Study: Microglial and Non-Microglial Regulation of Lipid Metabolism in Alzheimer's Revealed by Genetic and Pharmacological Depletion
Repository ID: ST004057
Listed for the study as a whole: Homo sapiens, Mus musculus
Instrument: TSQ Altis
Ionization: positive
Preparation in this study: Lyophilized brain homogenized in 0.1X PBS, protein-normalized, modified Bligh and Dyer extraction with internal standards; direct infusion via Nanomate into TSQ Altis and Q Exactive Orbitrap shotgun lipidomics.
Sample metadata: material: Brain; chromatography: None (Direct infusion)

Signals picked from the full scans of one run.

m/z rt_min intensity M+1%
700.1 0.90 5.5e5 -
983.5 0.90 3.6e5 -
610.0 0.90 3.2e5 -
902.4 0.90 8.6e5 49
532.3 0.90 7.1e5 -
702.3 0.90 4.6e5 -
536.8 0.90 3.8e5 -
622.9 0.90 3.7e5 -
620.4 0.90 3.4e5 -
868.8 0.90 3.2e5 -
915.5 0.91 6.5e5 87
913.7 0.91 6.5e5 -
515.3 0.91 6.1e5 -
905.5 0.91 4.5e5 -
627.1 0.91 4.4e5 -
629.0 0.91 3.4e5 -
719.3 0.91 3.1e5 -
623.6 0.91 3.0e5 -
584.6 0.91 3.0e5 -
699.5 0.92 8.9e5 -
863.5 0.92 6.4e5 -
595.2 0.92 6.3e5 -
554.2 0.92 5.9e5 -
515.9 0.92 5.3e5 -
639.5 0.92 4.7e5 -
862.3 0.92 4.3e5 -
641.9 0.92 4.1e5 -
543.4 0.92 4.1e5 -
934.5 0.92 3.8e5 -
891.5 0.92 3.5e5 -
567.0 0.92 3.5e5 -
642.9 0.92 3.4e5 -
698.8 0.92 3.4e5 -
926.5 0.92 3.3e5 90
985.5 0.92 3.1e5 -
522.3 0.93 6.6e5 -
516.9 0.93 5.5e5 -
943.7 0.93 5.2e5 -
578.7 0.93 4.5e5 -
730.1 0.93 4.3e5 -
664.0 0.93 4.2e5 -
867.4 0.93 3.9e5 -
604.8 0.93 3.9e5 -
521.3 0.93 3.7e5 -
960.7 0.93 3.3e5 -
953.5 0.93 3.2e5 -
879.9 0.93 3.1e5 -
533.2 0.94 8.9e5 -
534.9 0.94 5.5e5 -
559.6 0.94 5.0e5 -
598.4 0.94 4.8e5 -
910.2 0.94 3.7e5 -
520.2 0.94 3.7e5 -
904.0 0.94 3.1e5 -
687.5 0.95 6.3e5 -
554.9 0.95 6.0e5 -
508.2 0.95 5.3e5 -
730.6 0.95 5.3e5 -
778.5 0.95 5.0e5 -
649.5 0.95 4.8e5 -
640.3 0.95 4.5e5 -
667.3 0.95 4.5e5 -
837.7 0.95 4.3e5 -
716.5 0.95 4.2e5 -
975.7 0.95 3.9e5 -
714.7 0.95 3.6e5 -
877.8 0.95 3.6e5 -
986.4 0.95 3.0e5 -
824.5 0.95 8.7e5 -
966.5 0.95 4.9e5 73
507.0 0.95 3.8e5 -
691.7 0.95 3.7e5 -
960.5 0.95 3.7e5 -
643.7 0.95 3.6e5 -
690.0 0.95 3.2e5 -
702.5 0.96 1.0e6 -
982.5 0.96 5.6e5 -
981.5 0.96 4.8e5 -
801.9 0.96 4.4e5 -
552.5 0.96 4.2e5 -
704.7 0.96 4.0e5 -
984.6 0.96 4.0e5 -
580.6 0.96 3.6e5 -
890.7 0.96 3.6e5 -
615.8 0.96 3.3e5 -
628.4 0.96 3.3e5 -
951.9 0.96 3.2e5 -
625.1 0.97 7.7e5 64
961.5 0.97 6.9e5 -
512.0 0.97 5.2e5 -
963.5 0.97 4.7e5 -
594.5 0.97 4.0e5 -
646.6 0.97 3.5e5 -
604.1 0.97 3.2e5 -
933.5 0.97 3.1e5 -
949.0 0.97 3.1e5 -
629.7 0.97 3.1e5 -
691.3 0.98 4.8e5 -
656.5 0.98 4.6e5 -
663.7 0.98 4.3e5 66
576.9 0.98 4.1e5 -
732.2 0.98 3.8e5 -
621.0 0.98 3.4e5 -
713.4 0.98 3.3e5 -
583.5 0.99 4.2e5 -
824.3 0.99 3.4e5 -
687.0 0.99 3.2e5 -
535.7 0.99 3.2e5 -
954.1 0.99 3.0e5 -
901.6 1.00 7.3e5 -
900.7 1.00 5.7e5 -
779.2 1.00 4.9e5 -
645.0 1.00 4.6e5 -
688.7 1.00 4.5e5 -
577.7 1.00 4.2e5 -
671.3 1.00 3.8e5 -
687.8 1.00 3.4e5 -
955.4 1.00 3.4e5 -
733.1 1.00 3.3e5 -
709.7 1.00 3.0e5 -
710.4 1.00 1.3e6 -
603.6 1.00 4.1e5 -
914.3 1.00 3.7e5 -
981.3 1.00 3.3e5 -
894.5 1.00 3.1e5 -
653.6 1.00 3.0e5 -
821.6 5.04 9.2e5 -
940.4 5.04 3.3e5 -
622.2 5.08 3.5e5 -
602.6 5.10 6.1e5 -
777.7 5.10 3.9e5 -
623.2 5.10 3.7e5 -
685.4 5.11 3.9e5 -
911.5 5.14 6.2e5 89
674.9 5.15 3.3e5 -
757.1 5.15 3.1e5 -
772.2 5.15 3.1e5 -
721.1 5.15 3.0e5 -
859.7 5.15 3.0e5 -
665.5 5.15 3.0e5 -
910.6 5.16 3.7e5 -
801.7 5.16 3.4e5 -
649.9 5.16 3.2e5 -
760.1 5.19 3.4e5 -
729.2 5.20 5.3e5 63
608.3 5.20 5.0e5 -
747.9 5.22 3.6e5 -
640.4 5.22 3.0e5 -
836.5 5.23 1.1e6 -
872.5 5.23 3.6e5 -
745.5 5.24 4.5e5 -
936.5 5.24 3.2e5 -
662.8 5.26 4.5e5 -
779.4 5.28 5.3e5 -
607.5 5.28 3.9e5 -
634.7 5.30 4.2e5 -
823.2 5.30 3.7e5 -
746.9 5.30 3.3e5 -
647.0 5.31 3.2e5 -
638.3 5.31 3.2e5 -
670.5 5.31 3.1e5 -
727.8 5.32 6.2e5 -
977.5 5.32 3.0e5 -
881.1 5.34 3.1e5 -
778.0 5.35 3.9e5 -
827.7 5.35 3.6e5 -
891.4 5.35 3.0e5 -
747.4 5.36 8.3e5 -
726.5 5.36 3.8e5 -
824.0 5.36 3.6e5 -
631.0 5.36 3.4e5 -
762.1 5.36 3.3e5 -
600.9 5.36 3.2e5 -
866.6 5.36 3.2e5 -
666.4 5.38 3.5e5 -
719.3 5.39 5.3e5 -
640.5 5.39 3.6e5 -
748.7 5.39 3.2e5 -
730.9 5.39 3.2e5 -
603.3 5.42 6.9e5 -
615.7 5.43 5.8e5 -
785.2 5.43 3.2e5 -
875.3 5.43 3.0e5 -
900.7 5.44 3.3e5 -
706.8 5.44 3.2e5 -
733.0 5.46 4.9e5 -
621.6 5.46 4.1e5 -
711.7 5.46 3.3e5 -
882.5 5.47 6.0e5 -
669.6 5.47 3.8e5 -
657.3 5.48 8.1e5 -
880.5 5.48 3.6e5 -
943.9 5.48 3.0e5 -
633.3 5.50 5.8e5 -
903.4 5.50 4.8e5 -
632.3 5.50 4.6e5 -
710.6 5.50 3.2e5 -
959.5 5.51 4.1e5 -
801.0 5.51 3.4e5 -
691.7 5.51 3.0e5 -
906.8 5.52 4.3e5 -
749.5 5.54 4.0e5 -
674.7 5.54 3.1e5 -
705.3 5.55 7.1e5 -
730.5 5.55 3.6e5 -
997.5 5.58 5.1e5 -
890.8 5.58 3.3e5 -
727.0 5.59 3.0e5 -
659.6 5.60 4.7e5 -
928.8 5.60 3.6e5 -
661.8 5.60 3.3e5 -
660.9 5.60 3.3e5 -
606.5 5.62 4.9e5 -
773.0 5.62 4.0e5 -
686.5 5.62 3.6e5 -
895.0 5.63 3.4e5 -
932.7 5.64 5.5e5 -
645.3 5.66 4.2e5 -
928.6 5.66 4.1e5 -
646.4 5.66 3.8e5 -
807.3 5.66 3.5e5 -
648.4 5.66 3.0e5 -
655.1 5.67 5.1e5 66
881.4 5.67 4.1e5 -
805.8 5.67 3.5e5 -
616.5 5.68 5.1e5 -
914.3 5.68 4.2e5 63
747.0 5.68 3.6e5 -
993.4 5.68 3.6e5 77
901.8 5.68 3.6e5 -
933.5 5.68 3.2e5 -
719.5 5.70 5.0e5 -
870.1 5.70 4.2e5 -
916.4 5.70 3.2e5 -
875.5 5.71 4.3e5 -
643.4 5.71 4.1e5 -
642.7 5.71 3.7e5 -
644.4 5.71 3.1e5 -
976.3 5.72 4.2e5 -
669.5 5.74 4.5e5 -
900.3 5.74 3.1e5 -
753.5 5.75 1.3e6 -
874.1 5.75 3.8e5 -
873.4 5.75 3.6e5 -
708.6 5.75 3.0e5 -
777.5 5.76 8.3e5 -
865.5 5.76 5.3e5 -
803.5 5.79 4.8e5 -
621.2 5.79 4.6e5 -
867.4 5.80 5.9e5 -
759.0 5.80 3.6e5 -
906.4 5.82 4.3e5 -
905.5 5.82 3.8e5 -
700.4 5.82 3.6e5 -
749.4 5.82 3.4e5 -
710.1 5.82 3.1e5 -
623.4 5.82 3.0e5 -
910.4 5.83 5.6e5 -
787.2 5.85 5.2e5 -
697.1 5.85 3.3e5 -
605.5 5.85 3.2e5 -
764.0 5.85 3.1e5 -
754.0 5.86 4.9e5 -
921.9 5.86 3.6e5 -
656.5 5.86 3.2e5 -
957.5 5.86 3.1e5 -
720.2 5.86 3.0e5 -
931.8 5.87 6.8e5 -
687.7 5.89 4.9e5 -
609.2 5.89 4.5e5 -
937.4 5.89 4.2e5 -
603.7 5.89 3.5e5 -
786.3 5.89 3.4e5 -
602.4 5.89 3.1e5 -
638.4 5.91 6.3e5 -
980.4 5.91 3.0e5 -
674.5 5.93 6.0e5 -
805.1 5.93 3.8e5 -
873.6 5.93 3.6e5 -
650.8 5.93 3.3e5 -
732.8 5.93 3.2e5 -
604.3 5.93 3.2e5 -
625.3 5.94 4.2e5 -
626.1 5.94 3.1e5 -
642.3 5.95 6.6e5 -
640.9 5.95 3.7e5 -
722.6 5.97 5.9e5 -
758.7 5.97 3.3e5 -
750.5 5.98 6.2e5 -
601.3 5.98 5.4e5 -
875.7 5.98 3.1e5 -
612.0 5.99 4.4e5 -
973.6 5.99 4.0e5 -
756.2 5.99 3.6e5 -
972.6 5.99 3.0e5 -
669.4 6.01 6.8e5 -
885.5 6.01 3.4e5 -
687.2 6.01 3.4e5 -
777.6 6.02 7.2e5 -
962.5 6.03 5.7e5 68
874.3 6.03 3.4e5 -
894.5 6.05 5.3e5 -
893.5 6.05 4.1e5 -
846.3 6.05 3.7e5 -
655.0 6.05 3.2e5 -
633.4 6.06 6.2e5 -
924.5 6.06 4.6e5 -
677.4 6.06 3.1e5 -
637.3 6.07 1.1e6 -
636.1 6.07 4.0e5 -
974.5 6.07 4.0e5 -
773.1 6.07 3.0e5 -
949.5 6.09 3.8e5 -
615.8 6.09 3.6e5 -
617.2 6.09 3.1e5 -
674.3 6.10 5.6e5 37
804.2 6.10 4.8e5 -
903.4 6.11 5.3e5 -
720.7 6.13 3.1e5 -
689.3 6.13 3.0e5 -
726.4 6.14 7.1e5 -
748.5 6.14 3.4e5 -
900.7 6.15 4.5e5 -
658.5 6.17 5.4e5 -
803.5 6.17 4.3e5 -
638.4 6.17 3.7e5 -
750.6 6.17 3.1e5 -
693.1 6.18 5.1e5 -
609.2 6.18 3.6e5 -
624.8 6.18 3.2e5 -
898.2 6.18 3.1e5 -
888.4 6.19 3.2e5 88
926.8 6.21 3.8e5 92
619.2 6.21 3.7e5 -
757.8 6.21 3.3e5 -
640.4 6.21 3.1e5 -
886.8 6.22 3.2e5 -
622.5 6.22 3.1e5 -
660.8 6.22 3.0e5 -
890.5 6.22 3.0e5 -
806.5 6.23 1.4e6 -
685.5 6.23 4.2e5 -
748.2 6.23 3.6e5 -
912.4 6.23 3.4e5 -
966.7 6.23 3.3e5 86
870.2 6.23 3.2e5 -
625.5 6.25 3.7e5 -
642.4 6.25 3.7e5 -
707.0 6.25 3.7e5 -
652.4 6.26 8.7e5 -
941.2 6.26 4.1e5 76
605.4 6.26 3.5e5 -
856.2 6.26 3.1e5 -
721.1 6.27 3.6e5 -
773.2 6.27 3.3e5 -
646.3 6.29 4.1e5 -
759.5 6.29 3.3e5 -
761.5 6.30 6.6e5 -
733.4 6.31 4.9e5 -
613.0 6.31 4.3e5 -
763.7 6.33 5.7e5 -
804.9 6.33 3.4e5 -
667.0 6.33 3.1e5 -
977.5 6.34 4.2e5 -
845.6 6.34 3.4e5 -
632.1 6.34 3.1e5 -
626.3 6.37 6.0e5 -
753.3 6.37 5.4e5 -
968.4 6.37 5.4e5 -
749.6 6.37 4.4e5 -
661.3 6.37 3.2e5 -
659.5 6.37 3.1e5 -
862.5 6.38 7.5e5 -
623.0 6.38 3.4e5 -
764.6 6.39 6.3e5 -
754.3 6.39 5.5e5 -
727.5 6.39 3.3e5 72
644.5 6.39 3.3e5 -
666.5 6.39 3.2e5 -
728.9 6.39 3.1e5 -
959.2 6.39 3.1e5 -
937.5 6.41 4.4e5 -
726.1 6.41 3.9e5 -
615.3 6.41 3.2e5 -
722.4 6.42 7.3e5 -
620.5 6.42 6.2e5 -
909.8 6.42 3.0e5 -
674.9 6.43 4.3e5 -
750.4 6.43 4.2e5 -
914.1 6.45 4.4e5 -
778.0 6.45 4.1e5 -
844.5 6.45 3.7e5 -
609.5 6.46 3.4e5 -
869.0 6.46 3.2e5 -
632.4 6.46 3.2e5 -
621.1 6.46 3.2e5 -
617.8 6.47 5.7e5 -
647.2 6.47 3.6e5 -
654.4 6.47 3.2e5 -
779.3 6.49 1.1e6 -
